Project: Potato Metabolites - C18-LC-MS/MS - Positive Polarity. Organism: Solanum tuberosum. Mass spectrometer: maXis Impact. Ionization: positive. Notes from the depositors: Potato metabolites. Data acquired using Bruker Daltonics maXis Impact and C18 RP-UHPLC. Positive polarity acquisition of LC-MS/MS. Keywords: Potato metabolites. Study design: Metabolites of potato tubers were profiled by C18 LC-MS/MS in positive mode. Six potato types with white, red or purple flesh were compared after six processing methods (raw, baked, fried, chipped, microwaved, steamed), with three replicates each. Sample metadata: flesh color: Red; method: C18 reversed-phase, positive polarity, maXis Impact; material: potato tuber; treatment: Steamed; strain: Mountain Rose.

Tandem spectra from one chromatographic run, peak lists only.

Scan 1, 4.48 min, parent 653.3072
557.3221 | 126; 556.3165 | 335; 385.2541 | 284; 368.2283 | 232; 279.0964 | 190; 229.1170 | 223; 211.1069 | 96; 202.1260 | 120; 201.1232 | 999; 183.1488 | 114; 183.1120 | 366; 175.1185 | 283; 137.0777 | 102; 136.0755 | 928

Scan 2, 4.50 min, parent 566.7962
443.7596 | 542; 201.1252 | 448; 186.1218 | 910; 185.1292 | 633; 183.1506 | 351; 177.0543 | 407; 172.0716 | 430; 169.0956 | 353; 157.1324 | 999; 156.0763 | 825; 141.1014 | 368; 136.0750 | 590; 129.1019 | 900; 120.0819 | 438

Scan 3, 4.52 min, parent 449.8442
272.0625 | 56; 271.0605 | 411; 244.0687 | 134; 243.0656 | 999; 216.0733 | 59; 215.0706 | 376; 149.0235 | 211

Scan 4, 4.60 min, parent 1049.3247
900.2596 | 95; 899.2562 | 292; 738.2081 | 140; 737.2068 | 299; 575.1562 | 66; 446.1142 | 52; 445.1124 | 78; 302.0729 | 163; 301.0707 | 999; 293.1006 | 216; 284.0628 | 138; 283.0600 | 735; 271.0620 | 102; 147.0434 | 193

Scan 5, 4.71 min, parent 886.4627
886.4639 | 338; 740.3870 | 165; 725.2066 | 129; 723.3625 | 120; 627.3055 | 106; 610.2836 | 100; 433.1127 | 176; 431.2249 | 98; 428.2473 | 94; 343.1612 | 304; 272.0646 | 133; 271.0604 | 999; 200.1417 | 113; 147.0758 | 106

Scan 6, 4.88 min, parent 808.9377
808.9349 | 999; 736.4056 | 184; 735.9014 | 230; 457.2372 | 189; 326.1718 | 176; 271.0604 | 283; 246.1464 | 245; 228.1359 | 169; 207.1010 | 341; 200.1395 | 262; 165.0898 | 162; 147.0768 | 269; 147.0444 | 186; 129.1018 | 799

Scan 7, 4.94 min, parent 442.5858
272.0644 | 176; 271.0593 | 999; 247.1422 | 71; 235.1411 | 71; 216.1337 | 89; 212.1027 | 78; 198.1225 | 57; 155.0803 | 109; 147.0433 | 366; 136.0747 | 372; 129.1017 | 502; 119.0484 | 76; 86.0973 | 67; 84.0809 | 69

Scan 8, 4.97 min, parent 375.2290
373.2774 | 121; 292.1625 | 107; 273.1196 | 205; 270.1805 | 156; 197.1651 | 123; 186.1234 | 177; 152.0695 | 134; 146.0585 | 236; 141.1008 | 311; 136.0739 | 621; 130.1039 | 108; 129.1008 | 999; 127.0853 | 207; 84.0791 | 193

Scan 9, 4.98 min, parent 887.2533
887.2507 | 202; 726.2000 | 121; 725.1989 | 380; 434.1100 | 59; 433.1070 | 306; 272.0608 | 402; 271.0592 | 999

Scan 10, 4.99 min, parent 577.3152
571.3195 | 174; 570.3159 | 534; 358.1677 | 251; 326.1678 | 243; 276.1670 | 192; 215.0989 | 177; 207.1094 | 184; 187.1055 | 269; 185.1624 | 399; 183.1473 | 190; 147.0744 | 317; 130.0479 | 278; 129.1002 | 999; 120.0788 | 202

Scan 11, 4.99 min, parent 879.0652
866.9697 | 57; 866.4695 | 170; 865.9669 | 316; 865.4645 | 341; 726.1997 | 92; 725.1959 | 169; 433.1062 | 138; 289.0680 | 66; 272.0596 | 165; 271.0568 | 999; 185.1630 | 73; 147.0743 | 51; 147.0409 | 66; 129.0998 | 159

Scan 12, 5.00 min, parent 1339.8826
889.2545 | 106; 888.2502 | 278; 887.2467 | 594; 727.2029 | 57; 726.1982 | 172; 725.1970 | 386; 434.1099 | 79; 433.1068 | 316; 272.0604 | 163; 271.0569 | 999

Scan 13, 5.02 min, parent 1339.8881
889.2582 | 124; 888.2563 | 277; 887.2530 | 567; 727.2047 | 67; 726.2051 | 190; 725.2008 | 414; 434.1139 | 102; 433.1093 | 297; 293.0994 | 85; 272.0615 | 200; 271.0583 | 999; 147.0424 | 48

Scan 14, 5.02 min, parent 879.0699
866.9749 | 94; 866.4727 | 221; 865.9711 | 273; 865.4703 | 302; 725.1967 | 188; 433.1076 | 194; 326.1627 | 66; 293.0997 | 119; 272.0608 | 167; 271.0582 | 999; 185.1632 | 73; 147.0776 | 97; 129.1003 | 113; 121.0293 | 72

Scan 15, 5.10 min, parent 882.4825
882.4825 | 999; 872.9803 | 24; 867.4902 | 28; 866.4901 | 63; 725.2053 | 48; 433.1115 | 71; 293.1011 | 23; 290.0720 | 17; 289.0690 | 60; 271.0599 | 353; 147.0429 | 34; 121.0263 | 22

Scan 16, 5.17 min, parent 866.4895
866.4880 | 999; 324.1092 | 5; 323.1165 | 6; 289.0654 | 7; 288.1081 | 5; 271.0615 | 9; 177.0549 | 8; 157.0972 | 6; 147.0437 | 7; 129.1012 | 9

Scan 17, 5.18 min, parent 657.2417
487.1588 | 86; 486.1552 | 257; 458.1614 | 176; 362.0995 | 57; 325.1016 | 76; 324.0943 | 237; 323.0914 | 999; 202.0575 | 74; 201.1228 | 109; 201.0544 | 431; 177.0564 | 60; 162.0546 | 62; 136.0744 | 64; 129.1021 | 156

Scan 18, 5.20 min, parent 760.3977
760.3996 | 207; 503.2732 | 219; 489.2742 | 156; 448.2168 | 138; 447.2353 | 249; 446.7329 | 677; 346.7132 | 157; 279.0969 | 172; 244.0936 | 173; 229.1170 | 184; 201.1224 | 817; 183.1113 | 247; 147.0438 | 141; 136.0748 | 999

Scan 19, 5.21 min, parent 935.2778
788.3511 | 191; 526.2594 | 237; 433.1086 | 169; 323.1119 | 735; 305.0983 | 375; 293.0995 | 296; 289.0677 | 559; 287.0512 | 250; 272.0665 | 185; 271.0609 | 710; 177.0537 | 999; 147.0424 | 375; 129.1008 | 173; 121.0261 | 296

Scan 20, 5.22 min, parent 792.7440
792.7448 | 620; 790.3986 | 108; 765.4479 | 183; 764.9348 | 126; 489.2174 | 107; 326.1685 | 345; 271.0552 | 102; 228.1067 | 154; 227.1004 | 999; 201.1229 | 140; 199.1066 | 803; 197.1279 | 107; 136.0741 | 254; 129.1021 | 250

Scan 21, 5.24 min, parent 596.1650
288.0567 | 171; 287.0533 | 999; 227.1004 | 76; 201.1232 | 66; 199.1062 | 103; 136.0738 | 126; 129.0998 | 86; 120.0806 | 56

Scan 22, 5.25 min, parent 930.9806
930.9803 | 999; 822.4173 | 116; 821.9153 | 152; 617.3269 | 161; 616.3219 | 399; 398.1967 | 113; 380.1871 | 107; 299.1312 | 150; 281.1202 | 130; 271.0586 | 175; 245.1243 | 137; 219.1327 | 155; 217.1318 | 230; 212.1000 | 199

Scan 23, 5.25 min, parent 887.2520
887.2486 | 65; 885.4540 | 163; 884.4912 | 75; 726.1998 | 54; 725.1969 | 143; 585.2814 | 42; 541.1042 | 45; 433.1073 | 116; 301.0666 | 48; 293.0985 | 75; 272.0608 | 160; 271.0577 | 999; 147.0421 | 156

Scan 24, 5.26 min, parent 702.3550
588.3203 | 307; 587.8190 | 421; 502.2923 | 176; 327.1708 | 208; 327.1264 | 256; 326.1677 | 999; 246.1429 | 185; 230.0747 | 921; 211.1422 | 200; 185.0534 | 229; 183.1474 | 683; 147.0748 | 459; 130.0483 | 233; 129.1006 | 414

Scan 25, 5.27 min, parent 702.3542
588.3201 | 277; 587.8199 | 316; 327.1705 | 255; 327.1246 | 357; 326.1674 | 973; 276.1680 | 249; 230.0751 | 999; 211.1409 | 268; 202.0799 | 223; 185.0525 | 252; 183.1467 | 528; 147.0749 | 446; 130.0480 | 229; 129.1004 | 644

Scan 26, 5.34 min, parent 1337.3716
742.3881 | 94; 725.1979 | 117; 560.1250 | 89; 559.1202 | 199; 541.1086 | 245; 434.1168 | 110; 433.1081 | 274; 294.1029 | 185; 293.1002 | 999; 273.0707 | 93; 272.0615 | 141; 271.0587 | 754; 148.0448 | 76; 147.0430 | 800

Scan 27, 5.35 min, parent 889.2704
433.1101 | 62; 294.1033 | 107; 293.1006 | 687; 275.0893 | 79; 273.0739 | 118; 272.0620 | 53; 271.0591 | 266; 257.0789 | 54; 213.0893 | 49; 148.0466 | 89; 147.0436 | 999; 139.0376 | 50

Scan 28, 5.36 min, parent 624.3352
622.0256 | 999; 570.3202 | 108; 540.0026 | 149; 477.9857 | 69; 448.2450 | 63; 326.1696 | 123; 253.1164 | 272; 207.1110 | 69; 187.1063 | 88; 185.1641 | 138; 183.1470 | 73; 166.0855 | 250; 129.1021 | 101; 120.0798 | 145

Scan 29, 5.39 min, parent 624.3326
622.0225 | 999; 558.0121 | 44; 540.0008 | 159; 477.9834 | 55; 393.9673 | 41

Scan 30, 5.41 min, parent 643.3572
326.1673 | 253; 298.2077 | 315; 298.1348 | 203; 276.1675 | 260; 201.1213 | 305; 200.1362 | 194; 185.1266 | 602; 183.1464 | 215; 157.1310 | 472; 130.0466 | 232; 129.0998 | 999; 120.0791 | 197; 86.0946 | 288; 84.0797 | 233

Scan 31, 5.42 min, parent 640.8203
326.1646 | 205; 298.2095 | 350; 298.1342 | 186; 276.1665 | 229; 229.1165 | 216; 222.1140 | 159; 207.1091 | 207; 201.1198 | 270; 185.1261 | 613; 183.1460 | 163; 157.1310 | 359; 147.0740 | 388; 130.0471 | 305; 129.1005 | 999

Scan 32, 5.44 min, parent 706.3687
706.3682 | 275; 693.8554 | 331; 693.3464 | 843; 692.8453 | 999; 679.8579 | 314; 678.8454 | 165; 636.3206 | 175; 635.8271 | 198; 620.0651 | 248; 486.2530 | 287; 314.1652 | 179; 183.1492 | 271; 129.1005 | 376; 120.0793 | 512

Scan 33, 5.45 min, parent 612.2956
602.2257 | 157; 504.2721 | 137; 381.3053 | 123; 359.1207 | 133; 357.2059 | 126; 329.1422 | 122; 282.1995 | 119; 264.1380 | 204; 263.1349 | 999; 240.1286 | 138; 214.1151 | 179; 136.0715 | 157; 129.1015 | 248; 120.0805 | 135

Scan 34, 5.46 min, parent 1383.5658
1383.5686 | 999; 1378.2312 | 107; 1358.5485 | 141; 437.1672 | 114; 436.1654 | 288; 435.1609 | 950; 433.1117 | 106; 323.1133 | 119; 320.1334 | 220; 271.0567 | 178; 250.1000 | 105; 249.0976 | 536; 221.1028 | 342; 147.0397 | 108

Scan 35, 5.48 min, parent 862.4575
862.4567 | 999; 860.4600 | 5; 271.0636 | 6; 136.0752 | 9; 129.1032 | 7; 85.0275 | 8

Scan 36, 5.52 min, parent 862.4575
862.4583 | 999; 539.3151 | 28; 231.0972 | 24; 227.1003 | 30; 217.1338 | 23; 212.1037 | 21; 201.1218 | 23; 188.0934 | 21; 173.1270 | 30; 147.0426 | 28; 141.0667 | 24; 136.0764 | 45; 111.0464 | 35; 110.0675 | 31

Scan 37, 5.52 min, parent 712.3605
543.8098 | 50; 543.3066 | 65; 434.7447 | 50; 434.2441 | 53; 425.2380 | 48; 377.7040 | 107; 363.7055 | 70; 300.1211 | 53; 264.1416 | 133; 263.1386 | 999; 201.1237 | 128; 183.1136 | 59; 173.1282 | 95; 110.0713 | 87

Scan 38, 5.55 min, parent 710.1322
543.8065 | 365; 543.3119 | 288; 537.2861 | 248; 454.1889 | 272; 377.7029 | 432; 363.7054 | 344; 342.2380 | 332; 300.1184 | 366; 263.1390 | 999; 183.1491 | 315; 173.1272 | 270; 169.1323 | 261; 129.1012 | 408; 110.0695 | 295

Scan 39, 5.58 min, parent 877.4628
877.4716 | 999; 875.4849 | 186; 374.2027 | 177; 350.1550 | 215; 275.0902 | 179; 271.0588 | 211; 233.1516 | 211; 199.1049 | 314; 185.0912 | 202; 183.1486 | 202; 173.1314 | 188; 147.0786 | 195; 136.0765 | 175; 129.1008 | 453

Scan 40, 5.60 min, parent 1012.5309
1012.5302 | 999; 882.4326 | 205; 881.4357 | 578; 864.4110 | 145; 782.3645 | 479; 667.3378 | 148; 557.3345 | 255; 556.3336 | 825; 554.2547 | 145; 457.2019 | 281; 440.2114 | 131; 425.2423 | 211; 326.1708 | 221; 214.1203 | 151

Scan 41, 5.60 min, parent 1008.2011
1008.2053 | 999; 881.4307 | 837; 864.4062 | 335; 782.3625 | 652; 667.3373 | 308; 556.3333 | 684; 457.2015 | 404; 440.2132 | 297; 425.2384 | 293; 326.1733 | 359; 271.0616 | 297; 244.0931 | 315; 226.1546 | 621; 129.1026 | 319

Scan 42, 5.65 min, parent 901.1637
901.1570 | 150; 792.7448 | 198; 578.3731 | 412; 577.3716 | 999; 415.3173 | 136; 397.3098 | 221; 379.2974 | 132; 293.1014 | 141; 253.1946 | 186; 227.1026 | 155; 213.1614 | 654; 185.1645 | 375; 169.1209 | 138; 147.0446 | 133

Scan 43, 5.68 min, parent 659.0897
656.2503 | 269; 473.1635 | 242; 436.2189 | 212; 435.7186 | 293; 427.2280 | 387; 299.1342 | 236; 230.0745 | 236; 217.1378 | 236; 212.1022 | 273; 187.1103 | 241; 136.0777 | 330; 129.1019 | 999; 120.0789 | 316; 104.0524 | 262

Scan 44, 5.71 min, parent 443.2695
399.3447 | 294; 398.3419 | 999

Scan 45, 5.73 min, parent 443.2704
399.3452 | 281; 398.3419 | 999

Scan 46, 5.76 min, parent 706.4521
706.4512 | 999; 704.4343 | 8

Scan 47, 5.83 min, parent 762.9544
632.3616 | 238; 631.8593 | 280; 515.3253 | 243; 514.3221 | 729; 383.2270 | 217; 270.1450 | 878; 252.1353 | 999; 245.1856 | 400; 215.1404 | 341; 201.1239 | 322; 187.1443 | 500; 173.1284 | 633; 169.0977 | 498; 86.0960 | 260

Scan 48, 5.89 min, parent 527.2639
522.2581 | 68; 368.1211 | 113; 354.6503 | 124; 338.1820 | 101; 253.0931 | 276; 245.1289 | 110; 217.1332 | 361; 181.1080 | 68; 173.1290 | 384; 166.0859 | 371; 121.0839 | 123; 120.0804 | 999; 110.0713 | 330; 103.0531 | 77

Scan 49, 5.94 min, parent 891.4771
891.4752 | 999; 885.4710 | 189; 782.0438 | 192; 491.2590 | 183; 383.3310 | 265; 344.1977 | 352; 271.0583 | 373; 245.1272 | 345; 218.1504 | 443; 213.1571 | 233; 211.1458 | 193; 130.0484 | 175; 129.1014 | 727; 120.0806 | 399

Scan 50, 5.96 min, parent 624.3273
622.0287 | 999; 558.0137 | 51; 540.0049 | 150; 477.9895 | 54; 475.9927 | 45; 393.9685 | 43; 344.1963 | 61; 245.1288 | 110; 218.1477 | 44; 217.1329 | 78; 201.1231 | 48; 173.1286 | 133; 129.1021 | 84; 120.0807 | 41

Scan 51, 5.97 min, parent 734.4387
734.4348 | 999; 363.2158 | 336; 362.2065 | 704; 265.1534 | 523; 245.1265 | 454; 235.1108 | 297; 218.1402 | 236; 217.1335 | 657; 183.1492 | 368; 173.1305 | 275; 136.0750 | 448; 129.1010 | 529; 120.0805 | 279; 86.0951 | 336

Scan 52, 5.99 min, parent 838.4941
838.4921 | 999; 774.1789 | 9; 718.7023 | 9; 263.1830 | 9; 245.1301 | 12; 219.1429 | 11; 213.1597 | 10; 201.1201 | 9; 197.1267 | 13; 181.1161 | 12; 163.0619 | 15; 129.1011 | 22; 110.0721 | 9; 102.0554 | 11

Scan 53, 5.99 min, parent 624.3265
622.0283 | 999; 558.0145 | 51; 540.0052 | 143; 477.9877 | 63; 393.9707 | 40; 245.1287 | 66; 217.1335 | 45; 173.1283 | 59; 129.1011 | 45

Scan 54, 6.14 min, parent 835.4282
630.3182 | 121; 510.2783 | 195; 509.2740 | 789; 344.1959 | 581; 282.1822 | 146; 265.1551 | 413; 246.1311 | 191; 245.1287 | 999; 217.1336 | 693; 201.1230 | 225; 183.1120 | 128; 173.1290 | 158; 166.0856 | 143; 120.0802 | 151

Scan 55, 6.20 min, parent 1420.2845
1420.2888 | 999; 1414.9672 | 97; 1414.2679 | 93; 1382.6085 | 109; 1382.2448 | 98; 1381.9272 | 126; 1065.4510 | 91; 352.1594 | 95; 245.1268 | 154; 217.1343 | 138; 187.1455 | 93; 136.0775 | 97; 116.0715 | 158; 86.0989 | 92

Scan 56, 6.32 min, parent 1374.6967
1374.7042 | 999; 1366.8182 | 137; 1366.6538 | 115; 931.4865 | 132; 772.4581 | 111; 673.3797 | 106; 623.2430 | 100; 497.3154 | 104; 163.0606 | 149; 160.0727 | 108; 147.0403 | 110; 129.1027 | 158; 121.0296 | 104; 86.0315 | 156

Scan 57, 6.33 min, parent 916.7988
901.5144 | 441; 900.5137 | 861; 875.4140 | 395; 818.8708 | 413; 818.3550 | 451; 772.4504 | 649; 761.8207 | 673; 674.3879 | 445; 673.3870 | 999; 631.7745 | 689; 574.7535 | 416; 228.1333 | 456; 159.0788 | 430; 147.1131 | 426

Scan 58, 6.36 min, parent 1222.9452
1222.9471 | 411; 1204.9363 | 424; 1204.6066 | 509; 1204.2646 | 403; 1112.6833 | 326; 999.5795 | 363; 900.5093 | 999; 772.4507 | 347; 674.3940 | 435; 673.3866 | 660; 336.1611 | 315; 299.1720 | 294; 260.1954 | 329; 228.1341 | 461

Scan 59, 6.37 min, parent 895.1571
895.1636 | 980; 887.1802 | 341; 852.7924 | 359; 824.4290 | 523; 744.3589 | 378; 359.1303 | 336; 227.1033 | 999; 213.1619 | 345; 199.1084 | 392; 187.1156 | 415; 185.1637 | 364; 155.0897 | 373; 110.0700 | 345; 86.0935 | 471

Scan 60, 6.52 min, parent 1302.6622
1302.6628 | 999; 1056.5486 | 355; 928.4821 | 253; 911.4673 | 196; 782.4040 | 319; 781.4123 | 625; 669.3269 | 264; 668.3184 | 539; 651.2950 | 284; 569.2543 | 219; 538.3214 | 253; 440.2093 | 215; 425.2441 | 217; 326.1728 | 323

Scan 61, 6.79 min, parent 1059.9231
1059.9275 | 999; 1045.6836 | 170; 1022.5906 | 159; 829.1797 | 172; 787.0396 | 172; 439.1234 | 194; 270.1739 | 148; 239.1769 | 164; 199.1185 | 156; 183.1105 | 145; 177.1093 | 170; 147.0473 | 140; 136.0727 | 159; 120.0815 | 226

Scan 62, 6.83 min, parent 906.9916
754.4075 | 401; 589.8219 | 403; 522.2551 | 408; 405.1765 | 372; 389.2187 | 356; 375.1871 | 559; 357.1772 | 848; 298.2136 | 536; 276.1338 | 999; 258.1067 | 635; 241.0818 | 385; 229.1158 | 747; 185.1269 | 383; 120.0803 | 487

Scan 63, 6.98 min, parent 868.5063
868.5057 | 999; 866.9766 | 154; 842.5801 | 185; 757.5018 | 142; 756.3967 | 137; 553.9495 | 152; 352.6714 | 149; 271.0613 | 140; 201.0942 | 144; 185.1761 | 147; 164.0519 | 173; 156.9537 | 173; 136.0725 | 238; 86.1017 | 245

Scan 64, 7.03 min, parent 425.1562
425.1578 | 999; 357.0986 | 97; 331.0679 | 95; 295.2047 | 99; 251.1606 | 160; 215.1377 | 99; 198.0230 | 169; 171.1015 | 108; 165.0185 | 110; 159.0004 | 137; 120.0538 | 117; 119.0451 | 153; 107.0907 | 97; 86.0925 | 133

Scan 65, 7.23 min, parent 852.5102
852.5115 | 999; 850.4825 | 101; 849.3577 | 117; 843.4457 | 91; 269.1349 | 106; 217.1326 | 93; 203.1226 | 84; 202.1207 | 97; 187.1419 | 146; 183.1186 | 84; 171.1117 | 99; 143.1272 | 117; 116.0693 | 203; 98.0982 | 111

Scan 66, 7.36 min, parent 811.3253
427.1368 | 104; 426.1399 | 234; 425.1360 | 999; 410.1651 | 41; 409.1623 | 82

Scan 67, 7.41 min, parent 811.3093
756.4075 | 43; 427.1344 | 62; 426.1407 | 240; 425.1371 | 999; 410.1605 | 49; 409.1632 | 188; 177.1032 | 55; 162.0512 | 42; 136.0801 | 83; 129.1017 | 47; 116.0708 | 46; 84.0841 | 51

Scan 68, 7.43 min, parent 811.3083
738.7770 | 110; 591.8024 | 122; 528.2126 | 108; 427.1367 | 205; 426.1371 | 397; 425.1348 | 999; 410.1675 | 165; 409.1607 | 455; 291.1263 | 105; 265.1393 | 108; 215.0969 | 122; 154.1045 | 101; 145.0495 | 112; 115.0846 | 134

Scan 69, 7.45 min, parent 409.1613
409.1599 | 999; 341.2368 | 96; 324.2369 | 69; 289.1001 | 102; 283.0945 | 92; 280.9308 | 76; 233.1194 | 74; 217.2016 | 78; 214.0541 | 68; 213.1097 | 74; 203.9622 | 89; 191.0403 | 81; 137.1218 | 68; 127.9890 | 89

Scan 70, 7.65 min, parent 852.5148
852.5090 | 999; 829.5518 | 106; 727.6749 | 108; 727.3209 | 106; 639.3546 | 106; 370.1714 | 116; 223.0840 | 110; 217.1321 | 140; 170.0912 | 144; 157.0981 | 138; 142.9403 | 121; 120.0784 | 119; 116.0715 | 244; 110.0769 | 108

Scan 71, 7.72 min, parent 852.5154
852.5116 | 999; 850.4911 | 150; 829.7793 | 129; 756.0737 | 129; 693.7368 | 127; 449.2645 | 145; 212.1182 | 127; 203.1141 | 127; 180.0480 | 132; 136.0784 | 150; 120.0773 | 198; 116.0696 | 436; 113.1135 | 170; 102.0564 | 152

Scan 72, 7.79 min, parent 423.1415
423.1438 | 999; 362.8401 | 105; 335.1814 | 123; 315.9554 | 91; 295.1978 | 89; 251.9994 | 103; 250.9117 | 94; 207.1951 | 96; 165.0950 | 118; 162.9991 | 89; 154.9992 | 100; 145.0438 | 87; 137.0543 | 98; 136.0876 | 116

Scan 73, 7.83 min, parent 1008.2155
778.0893 | 70; 710.1244 | 66; 623.9997 | 62; 623.1684 | 61; 623.0303 | 165; 622.0253 | 999; 621.6406 | 112; 621.0557 | 75; 475.9817 | 71; 409.1660 | 107; 332.1364 | 79; 331.1334 | 70; 107.0885 | 94; 105.0733 | 86

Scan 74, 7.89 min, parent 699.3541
699.3544 | 999; 687.8054 | 116; 539.3124 | 101; 538.2974 | 105; 537.3303 | 126; 522.9565 | 103; 504.8375 | 109; 421.1269 | 159; 293.2095 | 111; 289.9569 | 101; 159.1157 | 141; 157.0757 | 122; 136.0824 | 107; 130.1009 | 114

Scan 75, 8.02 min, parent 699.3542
699.3527 | 999; 622.0276 | 35; 538.3001 | 40; 537.2972 | 129; 377.0311 | 38; 358.6631 | 40; 277.1519 | 40; 261.2212 | 37; 254.1406 | 35; 153.0054 | 52; 150.1330 | 51; 120.0929 | 45; 91.0358 | 57; 46.9754 | 42

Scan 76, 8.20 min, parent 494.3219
494.3226 | 205; 476.3176 | 161; 457.9922 | 135; 409.1906 | 159; 372.9462 | 143; 227.0812 | 122; 199.0377 | 117; 184.0725 | 999; 142.9878 | 138; 121.0693 | 140; 120.0581 | 182; 112.0481 | 114; 105.0673 | 286; 104.1047 | 187

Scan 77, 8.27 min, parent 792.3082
695.1984 | 99; 576.1574 | 138; 540.0286 | 97; 442.9858 | 97; 421.0305 | 107; 408.9000 | 110; 408.1489 | 464; 407.1470 | 999; 391.0426 | 99; 379.1668 | 155; 376.0282 | 97; 255.1847 | 110; 188.0373 | 99; 129.1026 | 168

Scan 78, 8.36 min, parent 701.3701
701.3675 | 999; 698.6891 | 70; 695.4186 | 68; 640.8787 | 70; 630.0422 | 68; 539.3182 | 152; 478.2186 | 74; 447.4707 | 74; 310.0947 | 87; 285.1422 | 71; 275.0233 | 80; 273.1286 | 68; 130.0918 | 110; 82.9465 | 67

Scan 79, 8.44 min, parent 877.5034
877.5073 | 999; 577.2795 | 29; 542.3154 | 71; 483.2457 | 36; 342.0654 | 29; 302.1216 | 33; 230.1161 | 29; 206.0433 | 38; 198.1349 | 34; 186.0901 | 30; 185.0879 | 29; 184.0734 | 43; 170.0963 | 31; 104.1086 | 33

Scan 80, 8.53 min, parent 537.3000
537.3023 | 999; 391.1649 | 82; 358.0797 | 59; 341.1906 | 65; 235.1120 | 58; 186.1226 | 63; 185.0425 | 65; 181.1349 | 75; 142.0288 | 60; 129.1003 | 118; 121.0295 | 71; 115.0887 | 62; 108.0888 | 111; 91.0415 | 107

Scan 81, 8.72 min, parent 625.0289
623.0287 | 403; 622.0279 | 999; 558.0137 | 70; 541.0076 | 43; 540.0032 | 194; 477.9898 | 63; 455.9879 | 46

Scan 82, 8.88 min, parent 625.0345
623.0324 | 429; 622.0286 | 999; 558.0121 | 78; 541.0099 | 58; 540.0062 | 180; 477.9895 | 97; 475.9920 | 48; 393.9697 | 53; 331.9537 | 45

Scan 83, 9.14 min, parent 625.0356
623.0316 | 397; 622.0275 | 999; 558.0160 | 68; 540.0039 | 188; 477.9921 | 79; 475.9939 | 51; 455.9889 | 50; 413.9786 | 42; 331.9534 | 47

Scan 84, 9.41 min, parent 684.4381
684.4363 | 999; 668.5433 | 41; 625.0958 | 44; 623.0230 | 103; 622.0294 | 293; 496.2053 | 53; 333.9356 | 49; 291.2414 | 46; 290.0515 | 78; 262.1430 | 41; 258.2685 | 46; 168.8900 | 42; 155.0660 | 40; 104.0689 | 55

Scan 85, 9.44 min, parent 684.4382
684.4319 | 676; 623.0240 | 182; 622.0322 | 999; 581.2703 | 126; 540.0298 | 107; 533.9073 | 107; 403.0426 | 110; 385.9632 | 112; 335.2484 | 126; 280.9605 | 107; 271.9880 | 134; 204.0586 | 104; 130.1099 | 134; 110.0428 | 163

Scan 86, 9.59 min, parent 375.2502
375.2489 | 999; 355.2708 | 39; 258.9623 | 46; 251.1131 | 42; 249.1169 | 82; 248.0567 | 50; 247.1619 | 38; 245.9942 | 37; 215.1200 | 48; 213.1705 | 43; 207.9684 | 61; 182.9946 | 53; 173.9244 | 55; 162.9076 | 39

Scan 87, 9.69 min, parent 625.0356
623.0308 | 396; 622.0285 | 999; 558.0187 | 69; 541.0063 | 58; 540.0056 | 208; 477.9899 | 57; 475.9907 | 59; 455.9848 | 53; 393.9709 | 44

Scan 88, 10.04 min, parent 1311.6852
1311.6798 | 94; 1150.6440 | 69; 1149.6246 | 185; 760.1888 | 77; 598.1383 | 314; 554.5145 | 82; 553.5051 | 389; 552.5000 | 999; 437.0691 | 58; 324.1276 | 102; 261.0390 | 203; 163.0818 | 83; 162.0759 | 71; 93.0675 | 59

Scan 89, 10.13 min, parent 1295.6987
1295.7079 | 171; 1133.6327 | 144; 760.1945 | 146; 599.1481 | 130; 598.1410 | 331; 538.5187 | 237; 537.5056 | 351; 536.5035 | 999; 518.4958 | 88; 288.1143 | 119; 263.0611 | 94; 261.0367 | 303; 162.0735 | 127; 45.9466 | 88

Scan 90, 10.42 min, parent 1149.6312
1149.6287 | 177; 598.1401 | 112; 554.5026 | 75; 553.5024 | 379; 552.4977 | 999; 534.4888 | 41; 298.2731 | 49; 261.0378 | 163; 162.0767 | 140

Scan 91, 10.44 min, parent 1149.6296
1149.6229 | 140; 599.1370 | 49; 598.1360 | 118; 554.5046 | 73; 553.5003 | 353; 552.4984 | 999; 261.0367 | 145; 162.0763 | 121
